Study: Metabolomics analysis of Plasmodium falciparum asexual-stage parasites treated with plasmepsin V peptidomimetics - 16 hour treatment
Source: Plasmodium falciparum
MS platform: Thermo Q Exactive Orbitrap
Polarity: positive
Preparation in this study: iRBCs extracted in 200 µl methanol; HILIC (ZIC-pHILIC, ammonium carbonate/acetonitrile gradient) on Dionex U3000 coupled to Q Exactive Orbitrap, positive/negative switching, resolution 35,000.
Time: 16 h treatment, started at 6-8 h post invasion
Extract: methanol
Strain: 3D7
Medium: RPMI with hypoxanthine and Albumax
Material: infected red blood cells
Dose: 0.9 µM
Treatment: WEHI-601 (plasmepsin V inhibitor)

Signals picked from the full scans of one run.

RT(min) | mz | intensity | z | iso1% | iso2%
17.83 | 453.448 | 4.6e4 | - | - | -
17.84 | 340.327 | 8.1e4 | 2 | 46 | -
17.84 | 144.927 | 5.0e4 | - | - | -
17.84 | 212.055 | 4.5e4 | - | - | -
17.84 | 227.212 | 4.4e4 | - | - | -
17.88 | 590.088 | 4.9e4 | - | - | -
17.93 | 158.922 | 8.9e4 | - | - | -
17.94 | 227.199 | 5.6e4 | - | - | -
17.96 | 340.225 | 9.7e4 | - | - | -
17.99 | 453.410 | 6.0e4 | - | - | -
18.01 | 340.191 | 5.9e4 | - | - | -
18.01 | 342.265 | 4.5e4 | - | - | -
18.01 | 227.139 | 4.4e4 | - | - | -
18.03 | 142.948 | 5.1e4 | - | - | -
18.04 | 180.904 | 4.6e4 | - | - | -
18.08 | 462.349 | 4.4e4 | - | - | -
18.09 | 351.249 | 5.7e4 | - | - | -
18.09 | 212.116 | 3.8e4 | - | - | -
18.13 | 340.314 | 5.4e4 | - | - | -
18.13 | 132.102 | 4.7e4 | - | - | -
18.13 | 529.982 | 3.8e4 | - | - | -
18.16 | 186.016 | 4.5e4 | - | - | -
18.20 | 168.989 | 1.4e5 | - | - | -
18.20 | 190.971 | 6.3e4 | - | - | -
18.20 | 206.945 | 4.8e4 | - | - | -
18.21 | 330.073 | 6.9e4 | - | - | -
18.21 | 158.154 | 4.1e4 | - | - | -
18.23 | 188.115 | 1.2e5 | 2 | 28 | -
18.23 | 340.203 | 5.3e4 | 2 | 34 | -
18.23 | 453.257 | 3.9e4 | - | - | -
18.25 | 340.328 | 7.5e4 | 2 | 44 | -
18.25 | 212.129 | 4.4e4 | - | - | -
18.25 | 227.214 | 4.1e4 | - | - | -
18.25 | 453.449 | 4.1e4 | - | - | -
18.25 | 375.223 | 3.8e4 | - | - | -
18.26 | 340.177 | 7.8e4 | - | - | -
18.26 | 462.348 | 5.7e4 | - | - | -
18.26 | 162.076 | 5.0e4 | - | - | -
18.26 | 196.868 | 4.3e4 | - | - | -
18.26 | 227.130 | 4.2e4 | - | - | -
